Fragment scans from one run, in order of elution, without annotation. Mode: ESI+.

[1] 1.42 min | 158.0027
• 125.0026 — 999;
• 106.9923 — 860;
• 97.0080 — 579;
• 78.9976 — 201;
• 158.0027 — 25

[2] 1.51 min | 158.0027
• 125.0027 — 999;
• 106.9923 — 884;
• 97.0081 — 587;
• 78.9976 — 210;
• 158.0028 — 24

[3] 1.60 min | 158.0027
• 125.0027 — 999;
• 106.9923 — 893;
• 97.0080 — 604;
• 78.9976 — 223;
• 158.0028 — 26

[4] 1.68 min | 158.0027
• 125.0027 — 999;
• 106.9923 — 874;
• 97.0080 — 595;
• 78.9976 — 209;
• 158.0028 — 28

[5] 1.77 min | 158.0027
• 125.0026 — 999;
• 106.9923 — 855;
• 97.0080 — 598;
• 78.9976 — 204;
• 158.0028 — 25

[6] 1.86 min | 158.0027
• 125.0027 — 999;
• 106.9923 — 858;
• 97.0080 — 577;
• 78.9976 — 195;
• 158.0026 — 28

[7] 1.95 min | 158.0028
• 125.0026 — 999;
• 106.9923 — 857;
• 97.0080 — 600;
• 78.9976 — 195;
• 158.0030 — 23

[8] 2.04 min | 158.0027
• 125.0027 — 999;
• 106.9923 — 849;
• 97.0080 — 578;
• 78.9976 — 205

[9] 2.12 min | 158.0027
• 125.0026 — 999;
• 106.9922 — 839;
• 97.0080 — 588;
• 78.9976 — 201;
• 158.0029 — 27

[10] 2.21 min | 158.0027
• 125.0026 — 999;
• 106.9923 — 855;
• 97.0080 — 596;
• 78.9976 — 187;
• 158.0032 — 21

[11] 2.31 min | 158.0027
• 125.0027 — 999;
• 106.9923 — 842;
• 97.0081 — 592;
• 78.9976 — 225;
• 158.0029 — 25

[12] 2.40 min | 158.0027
• 125.0026 — 999;
• 106.9923 — 846;
• 97.0080 — 574;
• 78.9976 — 201;
• 158.0028 — 24

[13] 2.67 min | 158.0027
• 125.0026 — 999;
• 106.9922 — 847;
• 97.0080 — 586;
• 78.9976 — 210;
• 158.0026 — 33

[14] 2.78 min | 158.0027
• 125.0027 — 999;
• 106.9923 — 822;
• 97.0081 — 572;
• 78.9977 — 202;
• 158.0027 — 25;
• 95.0861 — 20

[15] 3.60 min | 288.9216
• 90.9771 — 999;
• 220.9346 — 321;
• 271.1338 — 26;
• 288.9255 — 25;
• 157.1010 — 24;
• 187.1122 — 20

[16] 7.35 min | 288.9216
• 90.9771 — 999;
• 226.1800 — 985;
• 220.9343 — 360;
• 180.1747 — 111;
• 244.1897 — 68;
• 208.1682 — 65;
• 75.0002 — 54;
• 173.1323 — 34;
• 229.1228 — 29;
• 271.1339 — 28;
• 121.1017 — 27;
• 181.1582 — 27;
• 81.0705 — 26;
• 163.1480 — 24

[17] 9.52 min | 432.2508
• 331.1302 — 999;
• 387.1929 — 506;
• 175.0154 — 354;
• 275.0678 — 114;
• 83.0497 — 85;
• 231.0778 — 62;
• 101.0600 — 36;
• 227.0464 — 24

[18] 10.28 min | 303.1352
• 303.1343 — 999;
• 107.0860 — 71;
• 183.1165 — 56;
• 243.1379 — 56;
• 159.1163 — 54;
• 109.1014 — 53;
• 81.0702 — 53;
• 185.1326 — 50;
• 187.1117 — 45;
• 199.1478 — 43;
• 105.0697 — 42;
• 93.0700 — 41;
• 121.1012 — 40;
• 187.1470 — 39

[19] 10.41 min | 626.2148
• 355.0698 — 999;
• 299.0612 — 683;
• 91.0578 — 623;
• 285.0092 — 518;
• 223.0632 — 440;
• 359.0277 — 340;
• 225.0424 — 322;
• 371.1010 — 199;
• 373.0798 — 128;
• 281.0511 — 128;
• 429.0880 — 124;
• 268.9781 — 117;
• 227.0219 — 99;
• 167.0548 — 81

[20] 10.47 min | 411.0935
• 411.0938 — 999;
• 80.9484 — 283;
• 90.9771 — 138;
• 216.9229 — 135;
• 313.3852 — 46;
• 158.9641 — 34;
• 313.3528 — 34;
• 206.8929 — 31;
• 123.0800 — 28;
• 135.1162 — 27;
• 95.0863 — 25;
• 252.8149 — 24;
• 118.9706 — 22;
• 127.9005 — 21

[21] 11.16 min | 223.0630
• 223.0646 — 999;
• 112.0874 — 576;
• 149.0231 — 539;
• 159.1165 — 525;
• 135.0807 — 496;
• 107.0860 — 449;
• 163.1119 — 437;
• 123.0808 — 422;
• 164.0823 — 414;
• 114.1027 — 400;
• 138.1032 — 399;
• 81.0708 — 395;
• 177.1140 — 385;
• 95.0864 — 377

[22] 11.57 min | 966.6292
• 237.1119 — 999;
• 293.1745 — 420;
• 209.1175 — 320;
• 259.1691 — 318;
• 219.1743 — 169;
• 181.0501 — 120;
• 615.3487 — 53;
• 219.1011 — 53;
• 671.4109 — 39;
• 930.4792 — 38;
• 265.1779 — 35;
• 95.0861 — 34;
• 763.4130 — 31;
• 433.4460 — 30

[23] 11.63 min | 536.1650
• 299.0614 — 999;
• 167.0553 — 263;
• 149.0448 — 204;
• 344.9760 — 163;
• 281.0506 — 158;
• 91.0578 — 140;
• 415.0363 — 120;
• 359.0281 — 83;
• 283.0300 — 80;
• 239.0947 — 79;
• 225.0426 — 50;
• 223.0636 — 44;
• 221.0842 — 40;
• 503.1064 — 33

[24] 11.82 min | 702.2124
• 355.0696 — 999;
• 91.0578 — 844;
• 299.0613 — 748;
• 359.0280 — 739;
• 285.0093 — 659;
• 223.0634 — 468;
• 225.0426 — 380;
• 429.0883 — 276;
• 167.0553 — 261;
• 371.1007 — 234;
• 268.9780 — 189;
• 149.0448 — 172;
• 373.0800 — 122;
• 281.0505 — 109

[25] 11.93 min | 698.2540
• 239.0948 — 999;
• 225.0429 — 772;
• 299.0619 — 482;
• 167.0555 — 441;
• 221.0843 — 420;
• 149.0448 — 275;
• 295.1028 — 268;
• 91.0579 — 246;
• 369.1221 — 207;
• 227.0223 — 167;
• 281.0499 — 102;
• 313.1115 — 55;
• 283.0301 — 30;
• 285.0092 — 29

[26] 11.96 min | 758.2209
• 299.0615 — 999;
• 359.0277 — 459;
• 91.0579 — 407;
• 167.0556 — 297;
• 149.0449 — 252;
• 239.0944 — 245;
• 344.9763 — 206;
• 225.0427 — 182;
• 355.0692 — 156;
• 281.0508 — 137;
• 415.0374 — 130;
• 429.0857 — 115;
• 221.0845 — 98;
• 285.0091 — 90

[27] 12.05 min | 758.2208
• 299.0615 — 999;
• 91.0578 — 378;
• 167.0553 — 354;
• 359.0281 — 354;
• 239.0948 — 236;
• 149.0448 — 231;
• 225.0427 — 214;
• 344.9763 — 168;
• 281.0507 — 143;
• 415.0366 — 122;
• 355.0695 — 121;
• 221.0843 — 111;
• 285.0094 — 104;
• 429.0885 — 92

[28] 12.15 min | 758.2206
• 299.0615 — 999;
• 359.0282 — 378;
• 91.0578 — 335;
• 167.0553 — 309;
• 239.0948 — 251;
• 149.0448 — 229;
• 225.0428 — 211;
• 281.0507 — 161;
• 344.9762 — 154;
• 415.0364 — 141;
• 355.0697 — 134;
• 221.0842 — 125;
• 429.0886 — 113;
• 285.0094 — 90

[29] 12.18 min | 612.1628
• 299.0616 — 999;
• 355.0698 — 579;
• 223.0636 — 332;
• 225.0429 — 320;
• 281.0509 — 152;
• 285.0098 — 148;
• 91.0579 — 144;
• 297.0828 — 107;
• 283.0306 — 79;
• 227.0224 — 65;
• 373.0800 — 64;
• 268.9781 — 41;
• 355.0259 — 31;
• 303.0210 — 30

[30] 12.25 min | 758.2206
• 299.0615 — 999;
• 91.0578 — 391;
• 359.0282 — 353;
• 167.0554 — 330;
• 239.0948 — 239;
• 149.0448 — 234;
• 225.0428 — 210;
• 344.9763 — 166;
• 281.0509 — 145;
• 355.0696 — 117;
• 221.0844 — 116;
• 415.0365 — 116;
• 429.0883 — 93;
• 285.0095 — 88

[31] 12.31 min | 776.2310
• 355.0695 — 999;
• 299.0613 — 881;
• 91.0578 — 694;
• 359.0280 — 639;
• 285.0093 — 592;
• 223.0634 — 324;
• 371.1008 — 258;
• 167.0552 — 247;
• 225.0426 — 247;
• 429.0883 — 247;
• 149.0448 — 183;
• 268.9781 — 160;
• 281.0506 — 130;
• 373.0802 — 128

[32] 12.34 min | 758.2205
• 299.0615 — 999;
• 91.0579 — 400;
• 359.0282 — 381;
• 167.0554 — 355;
• 239.0948 — 249;
• 149.0448 — 245;
• 225.0427 — 210;
• 344.9761 — 161;
• 281.0508 — 151;
• 221.0843 — 129;
• 355.0698 — 116;
• 415.0365 — 113;
• 285.0094 — 88;
• 429.0888 — 84

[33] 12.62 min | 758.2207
• 299.0614 — 999;
• 91.0578 — 392;
• 359.0280 — 368;
• 167.0553 — 343;
• 149.0448 — 250;
• 239.0947 — 233;
• 225.0428 — 230;
• 344.9761 — 167;
• 281.0507 — 165;
• 355.0693 — 126;
• 415.0361 — 120;
• 221.0842 — 117;
• 285.0092 — 115;
• 429.0881 — 84

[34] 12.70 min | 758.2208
• 299.0614 — 999;
• 91.0578 — 391;
• 359.0280 — 371;
• 167.0553 — 369;
• 239.0947 — 248;
• 149.0447 — 239;
• 225.0426 — 237;
• 344.9761 — 172;
• 281.0506 — 151;
• 355.0699 — 128;
• 415.0367 — 122;
• 221.0842 — 113;
• 285.0093 — 104;
• 429.0891 — 101

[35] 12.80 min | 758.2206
• 299.0615 — 999;
• 359.0281 — 438;
• 167.0554 — 347;
• 91.0579 — 337;
• 149.0450 — 240;
• 239.0943 — 217;
• 225.0424 — 194;
• 344.9763 — 193;
• 355.0694 — 157;
• 281.0501 — 156;
• 221.0836 — 155;
• 415.0366 — 132;
• 429.0882 — 107;
• 285.0104 — 85

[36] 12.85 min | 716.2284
• 237.0792 — 999;
• 355.0699 — 968;
• 359.0286 — 793;
• 91.0579 — 686;
• 285.0098 — 560;
• 299.0603 — 508;
• 429.0889 — 495;
• 371.1011 — 264;
• 225.0429 — 240;
• 268.9786 — 166;
• 167.0556 — 162;
• 223.0634 — 160;
• 149.0448 — 135;
• 373.0797 — 106

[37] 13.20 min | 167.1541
• 84.9602 — 999;
• 102.9706 — 248;
• 120.9810 — 141;
• 167.1541 — 95;
• 143.9967 — 49;
• 125.9863 — 32

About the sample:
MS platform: Q Exactive
Sample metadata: run type: blank
Dataset: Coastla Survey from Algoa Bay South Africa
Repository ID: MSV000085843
